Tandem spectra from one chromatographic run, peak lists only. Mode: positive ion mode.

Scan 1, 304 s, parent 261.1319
<pre>
185.905 <8>
187.083 <6>
207.057 <3>
238.958 <7>
242.948 <6>
248.947 <9>
261.131 <100>
</pre>

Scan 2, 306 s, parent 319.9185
<pre>
174.979 <24>
192.871 <26>
205.918 <67>
232.930 <100>
233.072 <27>
238.881 <24>
241.933 <35>
251.913 <24>
255.119 <24>
262.917 <25>
270.921 <27>
288.894 <28>
298.888 <29>
302.913 <23>
</pre>

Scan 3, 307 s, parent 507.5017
<pre>
133.084 <16>
277.098 <18>
281.891 <18>
294.074 <16>
297.162 <22>
330.892 <15>
398.192 <15>
417.272 <19>
437.251 <15>
452.780 <21>
464.875 <17>
498.495 <48>
505.292 <17>
507.499 <100>
</pre>

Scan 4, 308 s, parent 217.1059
<pre>
165.130 <8>
167.038 <9>
174.104 <13>
191.107 <9>
194.113 <13>
197.830 <10>
217.107 <100>
</pre>

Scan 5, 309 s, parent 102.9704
<pre>
84.959 <100>
88.024 <53>
97.030 <36>
102.969 <22>
</pre>

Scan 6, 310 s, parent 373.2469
<pre>
85.065 <18>
183.933 <17>
261.823 <15>
269.266 <15>
313.214 <100>
314.218 <30>
318.166 <15>
319.871 <14>
325.850 <14>
327.880 <16>
352.879 <20>
354.914 <13>
364.865 <13>
373.249 <21>
</pre>

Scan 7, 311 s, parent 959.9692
<pre>
291.886 <18>
547.311 <20>
602.700 <22>
625.285 <20>
687.711 <18>
689.154 <21>
689.681 <14>
711.181 <16>
750.601 <14>
767.023 <20>
783.951 <14>
830.673 <20>
892.635 <15>
959.960 <100>
</pre>

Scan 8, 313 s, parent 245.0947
<pre>
136.080 <34>
139.999 <22>
159.078 <17>
173.934 <24>
175.985 <31>
177.003 <16>
192.942 <33>
193.946 <22>
204.015 <20>
214.147 <24>
223.147 <34>
236.093 <35>
245.096 <100>
</pre>

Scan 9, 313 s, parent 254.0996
<pre>
178.057 <26>
196.911 <22>
213.121 <14>
214.015 <13>
216.940 <26>
232.934 <14>
233.923 <15>
234.952 <100>
235.035 <12>
236.086 <12>
236.950 <29>
239.944 <15>
245.096 <22>
248.945 <12>
</pre>

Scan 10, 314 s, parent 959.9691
<pre>
141.054 <5>
169.144 <6>
205.111 <6>
655.656 <8>
715.750 <7>
735.665 <6>
832.630 <5>
844.989 <9>
866.633 <5>
879.506 <5>
896.088 <6>
921.662 <7>
922.976 <5>
959.966 <100>
</pre>

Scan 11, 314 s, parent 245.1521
<pre>
198.971 <10>
205.140 <19>
214.139 <18>
214.930 <4>
215.160 <4>
224.051 <2>
241.798 <5>
245.150 <100>
</pre>

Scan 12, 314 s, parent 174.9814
<pre>
130.039 <65>
132.995 <11>
133.956 <40>
138.965 <42>
149.057 <62>
155.001 <47>
155.962 <73>
156.971 <42>
156.994 <40>
157.967 <100>
160.070 <75>
160.854 <12>
</pre>

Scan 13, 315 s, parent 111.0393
<pre>
78.000 <36>
88.023 <77>
97.028 <100>
99.014 <37>
100.034 <37>
</pre>

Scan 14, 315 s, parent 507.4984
<pre>
177.112 <12>
239.160 <12>
263.905 <14>
330.892 <12>
390.363 <12>
417.186 <15>
436.860 <12>
442.517 <26>
470.799 <15>
498.489 <59>
499.003 <15>
505.315 <21>
505.348 <15>
507.495 <100>
</pre>

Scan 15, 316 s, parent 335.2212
<pre>
152.068 <12>
153.068 <11>
173.083 <12>
195.030 <11>
252.866 <16>
256.100 <13>
269.865 <11>
289.892 <12>
306.915 <14>
315.904 <13>
327.882 <14>
333.143 <14>
333.198 <13>
335.222 <100>
</pre>

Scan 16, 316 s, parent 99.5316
<pre>
79.018 <9>
80.994 <7>
88.022 <100>
88.085 <2>
95.025 <9>
97.031 <32>
</pre>

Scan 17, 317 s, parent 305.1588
<pre>
159.048 <7>
204.876 <6>
217.039 <6>
224.900 <9>
246.209 <4>
259.081 <4>
272.908 <5>
276.919 <12>
277.063 <5>
282.922 <7>
285.119 <6>
286.976 <4>
291.005 <9>
305.157 <100>
</pre>

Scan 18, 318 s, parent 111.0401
<pre>
88.025 <100>
91.028 <86>
97.033 <70>
</pre>

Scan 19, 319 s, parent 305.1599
<pre>
135.122 <16>
212.091 <13>
227.055 <12>
247.132 <8>
250.910 <12>
258.907 <11>
258.930 <10>
260.930 <7>
264.085 <10>
268.081 <9>
279.883 <10>
287.156 <16>
288.958 <12>
305.159 <100>
</pre>

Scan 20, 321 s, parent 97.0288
<pre>
75.343 <100>
</pre>

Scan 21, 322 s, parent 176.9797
<pre>
133.984 <41>
140.955 <31>
156.976 <38>
156.996 <39>
159.965 <5>
176.978 <100>
</pre>

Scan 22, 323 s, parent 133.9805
<pre>
93.068 <100>
110.948 <16>
125.355 <36>
</pre>

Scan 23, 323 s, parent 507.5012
<pre>
189.041 <21>
280.171 <21>
337.105 <31>
338.105 <23>
348.327 <22>
348.999 <21>
350.226 <21>
374.311 <22>
380.937 <20>
404.491 <21>
498.498 <77>
499.133 <21>
505.352 <23>
507.496 <100>
</pre>

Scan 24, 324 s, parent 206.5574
<pre>
105.035 <100>
160.987 <7>
173.966 <9>
186.931 <5>
188.976 <7>
194.095 <8>
195.045 <7>
195.120 <9>
197.013 <44>
204.053 <10>
</pre>

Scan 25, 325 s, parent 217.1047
<pre>
105.033 <46>
134.941 <7>
168.032 <7>
174.958 <8>
188.998 <13>
197.011 <6>
199.997 <8>
211.986 <8>
215.023 <11>
217.103 <100>
</pre>

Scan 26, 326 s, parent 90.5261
<pre>
79.017 <33>
79.515 <12>
88.023 <100>
</pre>

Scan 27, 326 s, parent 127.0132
<pre>
102.966 <100>
123.012 <95>
</pre>

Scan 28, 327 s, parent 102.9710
<pre>
84.960 <100>
84.999 <10>
88.023 <13>
91.022 <16>
97.026 <20>
97.106 <5>
</pre>

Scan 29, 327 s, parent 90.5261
<pre>
79.017 <100>
79.186 <6>
82.537 <24>
88.023 <91>
</pre>

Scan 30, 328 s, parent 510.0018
<pre>
133.084 <20>
411.947 <24>
440.260 <17>
473.819 <15>
480.513 <23>
484.848 <14>
493.772 <14>
498.495 <70>
498.999 <57>
506.835 <15>
507.495 <100>
507.999 <47>
508.059 <19>
508.287 <14>
</pre>

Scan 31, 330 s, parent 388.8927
<pre>
196.917 <34>
283.901 <32>
285.878 <31>
290.903 <38>
304.140 <34>
309.908 <31>
326.352 <42>
326.844 <53>
332.852 <37>
334.869 <60>
352.876 <53>
368.887 <63>
370.899 <34>
388.891 <100>
</pre>

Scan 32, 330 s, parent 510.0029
<pre>
89.060 <25>
318.126 <27>
382.267 <25>
382.807 <19>
414.832 <18>
451.518 <20>
470.801 <21>
485.801 <18>
490.868 <21>
498.490 <98>
507.265 <42>
507.503 <100>
507.597 <40>
507.997 <35>
</pre>

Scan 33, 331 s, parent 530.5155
<pre>
157.087 <22>
289.093 <23>
302.306 <24>
334.118 <20>
397.199 <24>
400.280 <32>
455.177 <30>
467.830 <27>
477.294 <21>
498.501 <22>
507.498 <100>
508.834 <25>
522.259 <28>
528.305 <22>
</pre>

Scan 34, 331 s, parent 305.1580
<pre>
163.088 <16>
189.941 <15>
199.021 <7>
205.894 <13>
222.889 <12>
223.891 <17>
231.894 <22>
240.895 <11>
253.946 <14>
255.104 <13>
267.914 <10>
276.920 <14>
284.923 <8>
305.159 <100>
</pre>

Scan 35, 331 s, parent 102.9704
<pre>
79.016 <18>
84.960 <100>
85.964 <16>
102.973 <50>
</pre>

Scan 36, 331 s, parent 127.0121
<pre>
84.961 <100>
99.004 <43>
</pre>

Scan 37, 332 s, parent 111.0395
<pre>
79.017 <44>
87.002 <15>
88.023 <100>
97.028 <29>
97.995 <14>
99.947 <4>
100.034 <12>
</pre>

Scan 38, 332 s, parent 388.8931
<pre>
100.118 <26>
238.874 <22>
243.919 <26>
305.147 <23>
312.151 <28>
314.866 <32>
319.151 <28>
334.847 <37>
334.871 <22>
349.350 <23>
357.664 <22>
368.875 <91>
386.904 <25>
388.892 <100>
</pre>

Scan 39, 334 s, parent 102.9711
<pre>
84.960 <100>
85.962 <21>
97.034 <28>
100.024 <16>
102.969 <46>
</pre>

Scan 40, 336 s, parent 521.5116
<pre>
177.120 <9>
283.896 <9>
314.163 <12>
335.159 <9>
349.003 <11>
451.491 <11>
451.529 <9>
498.502 <11>
499.000 <9>
499.768 <11>
502.825 <16>
507.500 <100>
516.505 <13>
519.277 <10>
</pre>

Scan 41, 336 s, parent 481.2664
<pre>
89.073 <23>
159.048 <33>
224.090 <35>
233.086 <26>
241.932 <25>
256.884 <31>
301.909 <34>
324.817 <25>
383.866 <24>
388.376 <30>
394.908 <26>
473.313 <34>
479.275 <32>
481.267 <100>
</pre>

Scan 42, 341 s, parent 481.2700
<pre>
253.908 <26>
271.082 <24>
353.146 <27>
355.115 <18>
358.730 <25>
398.226 <19>
399.081 <19>
408.171 <20>
428.857 <17>
442.508 <20>
443.816 <20>
446.870 <18>
479.024 <26>
481.268 <100>
</pre>

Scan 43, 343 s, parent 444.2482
<pre>
183.102 <21>
189.055 <18>
205.068 <28>
262.913 <43>
271.912 <18>
283.852 <21>
301.824 <19>
315.184 <24>
325.137 <25>
392.822 <20>
398.226 <22>
425.250 <21>
437.189 <22>
444.246 <100>
</pre>

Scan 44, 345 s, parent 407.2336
<pre>
237.144 <23>
251.954 <22>
279.076 <19>
283.868 <24>
323.844 <21>
345.815 <21>
352.876 <19>
367.867 <19>
368.211 <27>
377.835 <25>
386.876 <23>
388.888 <41>
396.860 <45>
405.159 <100>
</pre>

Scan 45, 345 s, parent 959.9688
<pre>
253.938 <5>
355.165 <7>
362.019 <6>
460.523 <6>
695.803 <5>
700.865 <7>
740.195 <9>
822.575 <6>
852.004 <9>
876.657 <5>
893.144 <6>
926.722 <8>
958.008 <5>
959.969 <100>
</pre>

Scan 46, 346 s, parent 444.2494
<pre>
272.967 <30>
279.109 <35>
316.130 <41>
318.354 <34>
343.173 <31>
367.865 <39>
369.139 <41>
369.881 <41>
405.162 <67>
423.049 <32>
428.183 <28>
428.832 <29>
437.185 <28>
444.248 <100>
</pre>

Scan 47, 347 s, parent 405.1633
<pre>
133.100 <9>
222.974 <11>
223.933 <9>
259.005 <13>
277.008 <10>
283.353 <9>
295.011 <9>
334.866 <14>
345.161 <10>
351.131 <19>
369.147 <21>
385.739 <10>
387.160 <11>
405.164 <100>
</pre>

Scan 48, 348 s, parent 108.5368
<pre>
79.017 <100>
88.019 <20>
</pre>

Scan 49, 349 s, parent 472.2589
<pre>
224.082 <31>
233.087 <46>
242.090 <36>
335.117 <35>
336.893 <35>
344.139 <46>
383.252 <27>
392.172 <26>
427.512 <28>
428.836 <37>
434.238 <27>
434.842 <34>
455.345 <28>
472.264 <100>
</pre>

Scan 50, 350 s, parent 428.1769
<pre>
222.983 <16>
240.982 <16>
342.369 <16>
343.886 <23>
351.133 <18>
387.037 <16>
387.149 <61>
397.352 <15>
405.164 <74>
411.166 <16>
417.500 <22>
423.169 <51>
426.195 <25>
428.179 <100>
</pre>

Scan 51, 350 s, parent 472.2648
<pre>
196.078 <21>
257.069 <10>
270.077 <10>
270.160 <12>
300.091 <9>
346.333 <9>
353.796 <12>
384.891 <15>
387.139 <9>
421.328 <12>
440.074 <9>
444.991 <16>
470.233 <10>
472.260 <100>
</pre>

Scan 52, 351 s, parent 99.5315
<pre>
79.019 <47>
88.024 <38>
88.048 <2>
91.030 <7>
97.028 <100>
</pre>

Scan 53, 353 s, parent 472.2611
<pre>
137.124 <10>
205.037 <12>
284.872 <12>
321.842 <12>
335.111 <11>
344.142 <12>
353.146 <13>
361.212 <15>
375.047 <10>
428.819 <10>
438.075 <10>
464.833 <11>
469.390 <12>
472.263 <100>
</pre>

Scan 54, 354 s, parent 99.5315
<pre>
79.016 <14>
81.033 <18>
88.025 <68>
91.026 <20>
97.028 <100>
</pre>

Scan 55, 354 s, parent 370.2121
<pre>
168.053 <37>
169.014 <14>
177.059 <18>
203.914 <18>
205.073 <25>
257.252 <16>
269.276 <13>
292.050 <21>
330.920 <12>
335.175 <14>
351.133 <16>
353.116 <25>
353.203 <32>
370.210 <100>
</pre>

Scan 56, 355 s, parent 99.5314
<pre>
79.018 <57>
82.015 <16>
88.024 <92>
97.028 <100>
</pre>

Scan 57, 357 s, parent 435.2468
<pre>
123.115 <26>
157.089 <30>
193.168 <30>
205.079 <29>
274.888 <27>
337.879 <27>
360.392 <30>
378.221 <32>
380.169 <36>
405.171 <31>
419.187 <44>
421.868 <38>
427.860 <37>
435.250 <100>
</pre>

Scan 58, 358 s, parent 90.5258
<pre>
79.020 <23>
79.524 <25>
88.023 <100>
88.520 <15>
</pre>

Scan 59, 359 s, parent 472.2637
<pre>
121.105 <29>
196.066 <34>
201.026 <22>
242.099 <28>
261.077 <21>
263.095 <24>
292.086 <21>
339.229 <21>
367.136 <24>
380.943 <20>
388.030 <25>
420.804 <22>
464.857 <25>
472.262 <100>
</pre>

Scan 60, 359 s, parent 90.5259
<pre>
79.017 <94>
80.003 <5>
88.024 <100>
</pre>

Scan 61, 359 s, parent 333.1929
<pre>
107.053 <18>
159.044 <15>
168.054 <61>
169.056 <19>
205.041 <21>
214.075 <40>
214.927 <15>
262.889 <14>
295.897 <13>
315.884 <18>
323.056 <16>
331.197 <15>
331.338 <18>
333.192 <100>
</pre>

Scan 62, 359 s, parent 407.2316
<pre>
217.959 <13>
264.881 <13>
269.004 <13>
275.891 <12>
276.341 <13>
296.824 <12>
304.831 <15>
309.230 <16>
323.934 <14>
328.813 <14>
368.872 <17>
388.901 <17>
405.160 <18>
407.229 <100>
</pre>

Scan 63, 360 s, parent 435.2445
<pre>
188.064 <27>
205.055 <24>
232.937 <22>
271.920 <24>
279.085 <33>
307.126 <47>
316.126 <28>
324.023 <22>
332.168 <28>
375.216 <27>
406.177 <23>
419.171 <32>
419.990 <25>
435.242 <100>
</pre>

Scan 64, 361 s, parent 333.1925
<pre>
115.959 <40>
168.051 <62>
186.088 <29>
205.075 <100>
205.960 <47>
214.078 <93>
214.823 <22>
251.905 <29>
279.081 <21>
305.086 <22>
314.182 <42>
329.907 <35>
331.220 <21>
331.307 <20>
</pre>

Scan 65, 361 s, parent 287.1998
<pre>
90.975 <15>
123.117 <19>
213.887 <18>
246.896 <8>
247.005 <3>
250.904 <24>
257.075 <18>
260.911 <5>
264.904 <14>
284.763 <11>
285.189 <11>
287.201 <100>
</pre>

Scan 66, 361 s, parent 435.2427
<pre>
224.081 <20>
225.147 <14>
233.085 <20>
245.894 <19>
247.075 <13>
271.842 <17>
312.369 <16>
313.278 <14>
331.892 <13>
340.911 <14>
387.395 <13>
388.850 <17>
390.857 <13>
435.241 <100>
</pre>

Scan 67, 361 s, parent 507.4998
<pre>
254.871 <37>
266.845 <32>
327.879 <31>
331.385 <34>
337.825 <32>
340.889 <39>
369.184 <36>
385.670 <32>
391.276 <34>
396.871 <41>
406.812 <30>
462.021 <32>
505.279 <39>
507.498 <100>
</pre>

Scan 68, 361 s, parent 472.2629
<pre>
97.993 <17>
143.106 <23>
170.051 <24>
281.889 <19>
284.062 <17>
329.886 <21>
374.811 <32>
378.885 <21>
399.737 <24>
404.074 <17>
406.941 <21>
414.932 <26>
446.850 <25>
472.261 <100>
</pre>

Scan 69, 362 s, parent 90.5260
<pre>
79.017 <97>
88.022 <100>
</pre>

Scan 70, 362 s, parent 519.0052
<pre>
111.071 <15>
186.993 <15>
331.017 <14>
395.484 <18>
402.147 <15>
415.146 <14>
498.500 <77>
498.683 <17>
498.999 <14>
507.497 <100>
508.006 <39>
516.376 <14>
516.507 <20>
517.365 <16>
</pre>

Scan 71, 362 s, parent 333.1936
<pre>
127.114 <20>
131.040 <21>
163.110 <19>
168.054 <41>
205.036 <16>
213.918 <18>
214.078 <69>
245.873 <18>
269.919 <19>
294.919 <17>
330.918 <16>
331.166 <15>
331.221 <17>
333.197 <100>
</pre>

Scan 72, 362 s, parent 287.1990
<pre>
97.098 <8>
125.068 <14>
184.883 <11>
239.938 <10>
240.924 <6>
246.044 <15>
248.903 <10>
252.911 <5>
269.924 <24>
274.868 <5>
284.908 <13>
287.197 <100>
</pre>

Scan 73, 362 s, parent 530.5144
<pre>
118.095 <43>
183.076 <52>
252.030 <43>
293.208 <38>
306.153 <55>
320.915 <46>
339.407 <52>
395.989 <38>
428.826 <39>
480.481 <46>
500.329 <42>
507.503 <100>
510.700 <54>
518.990 <42>
</pre>

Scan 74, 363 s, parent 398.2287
<pre>
181.121 <37>
205.042 <45>
249.084 <40>
265.892 <43>
270.104 <43>
279.078 <38>
279.105 <41>
285.340 <37>
296.303 <76>
310.914 <100>
324.186 <33>
333.167 <36>
350.829 <55>
366.202 <47>
</pre>

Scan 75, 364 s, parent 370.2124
<pre>
107.057 <8>
139.050 <7>
157.087 <7>
168.056 <35>
198.068 <7>
205.077 <29>
214.087 <8>
242.096 <35>
251.093 <16>
283.092 <6>
314.880 <9>
361.200 <9>
361.729 <13>
370.213 <100>
</pre>

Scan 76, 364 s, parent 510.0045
<pre>
168.054 <22>
257.192 <21>
314.845 <26>
336.701 <22>
355.216 <22>
357.700 <26>
451.485 <20>
462.139 <26>
478.579 <24>
480.498 <20>
492.821 <21>
498.489 <40>
507.500 <100>
507.685 <21>
</pre>

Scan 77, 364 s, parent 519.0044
<pre>
191.110 <30>
247.139 <33>
319.959 <29>
321.929 <41>
341.899 <28>
410.732 <29>
450.975 <29>
451.989 <29>
498.496 <49>
499.007 <72>
507.497 <100>
507.998 <44>
517.350 <67>
517.392 <70>
</pre>

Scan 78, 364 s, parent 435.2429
<pre>
145.084 <15>
193.944 <18>
205.073 <19>
232.934 <24>
337.211 <15>
349.231 <13>
352.205 <17>
365.146 <17>
366.862 <14>
382.198 <16>
391.843 <13>
394.843 <15>
419.187 <14>
435.243 <100>
</pre>

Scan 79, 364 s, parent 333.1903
<pre>
138.140 <29>
205.074 <64>
207.055 <17>
214.077 <19>
215.180 <18>
223.043 <24>
236.875 <17>
238.864 <18>
274.890 <19>
294.917 <23>
313.961 <19>
331.233 <16>
331.280 <29>
333.190 <100>
</pre>

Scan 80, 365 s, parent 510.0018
<pre>
196.068 <27>
254.887 <22>
302.850 <23>
374.818 <21>
395.483 <27>
428.914 <21>
472.814 <23>
490.845 <31>
498.495 <38>
500.489 <24>
507.499 <100>
508.003 <25>
508.279 <23>
508.495 <32>
</pre>

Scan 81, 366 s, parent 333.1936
<pre>
112.989 <11>
159.049 <11>
168.055 <25>
171.036 <9>
198.070 <9>
205.038 <11>
205.071 <17>
213.071 <9>
214.079 <51>
223.043 <13>
250.055 <9>
279.076 <18>
331.212 <11>
333.193 <100>
</pre>

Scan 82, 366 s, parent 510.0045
<pre>
99.076 <25>
144.079 <33>
395.483 <22>
410.828 <23>
412.953 <26>
426.746 <21>
453.262 <26>
456.938 <26>
460.519 <25>
498.489 <72>
498.652 <21>
498.997 <21>
507.496 <100>
508.014 <27>
</pre>

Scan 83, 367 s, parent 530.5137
<pre>
95.051 <27>
218.891 <27>
233.084 <30>
263.917 <38>
264.844 <33>
336.196 <27>
366.700 <27>
443.695 <28>
498.495 <83>
502.323 <26>
507.499 <100>
510.490 <35>
516.518 <41>
519.005 <52>
</pre>

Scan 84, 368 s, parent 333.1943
<pre>
168.056 <23>
171.032 <9>
196.039 <11>
206.072 <12>
213.070 <12>
214.077 <63>
223.047 <20>
224.058 <10>
279.078 <20>
287.168 <15>
301.820 <10>
301.906 <12>
312.935 <11>
333.191 <100>
</pre>

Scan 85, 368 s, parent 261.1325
<pre>
106.076 <1>
155.003 <6>
181.881 <6>
184.940 <2>
212.919 <8>
221.927 <9>
230.144 <5>
231.903 <3>
231.946 <8>
242.906 <1>
242.950 <5>
248.933 <8>
261.131 <100>
</pre>

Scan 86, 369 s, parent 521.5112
<pre>
256.881 <21>
289.207 <19>
339.857 <19>
395.485 <24>
466.489 <23>
488.384 <19>
489.526 <24>
498.493 <71>
505.114 <20>
505.668 <18>
507.498 <100>
508.016 <71>
511.785 <20>
519.324 <33>
</pre>

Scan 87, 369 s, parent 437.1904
<pre>
213.080 <4>
233.081 <4>
243.166 <7>
305.191 <5>
322.883 <4>
365.152 <6>
383.164 <14>
384.157 <6>
401.171 <8>
419.176 <57>
420.180 <11>
421.181 <8>
435.248 <4>
437.188 <100>
</pre>

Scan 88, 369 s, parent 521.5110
<pre>
259.928 <13>
277.928 <16>
350.888 <12>
395.486 <13>
405.853 <12>
475.579 <13>
485.388 <12>
498.487 <47>
507.499 <100>
507.996 <25>
508.512 <16>
509.984 <21>
512.013 <16>
516.497 <12>
</pre>

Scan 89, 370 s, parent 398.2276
<pre>
110.100 <19>
159.053 <21>
194.956 <20>
205.041 <21>
263.881 <19>
270.148 <21>
319.292 <25>
350.871 <23>
352.197 <20>
361.203 <22>
367.019 <20>
389.920 <27>
395.023 <23>
398.222 <100>
</pre>

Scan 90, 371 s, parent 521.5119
<pre>
168.976 <22>
226.894 <22>
227.928 <39>
237.959 <20>
256.734 <23>
257.138 <26>
267.090 <20>
319.902 <20>
369.194 <23>
426.294 <20>
498.502 <27>
507.497 <98>
507.991 <100>
511.497 <25>
</pre>

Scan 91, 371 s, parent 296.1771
<pre>
112.029 <25>
134.014 <9>
149.010 <21>
177.061 <70>
179.140 <11>
206.052 <11>
223.048 <10>
248.941 <18>
249.966 <11>
259.195 <10>
262.991 <10>
277.215 <37>
277.292 <14>
296.173 <100>
</pre>

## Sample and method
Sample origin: Homo sapiens
Acquired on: maXis
Extract: ethanol-water 1:1
Material: facial skin swab
Clinical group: healthy
Method: C18 reverse phase, ESI positive, maXis
Data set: Shiseido skin samples
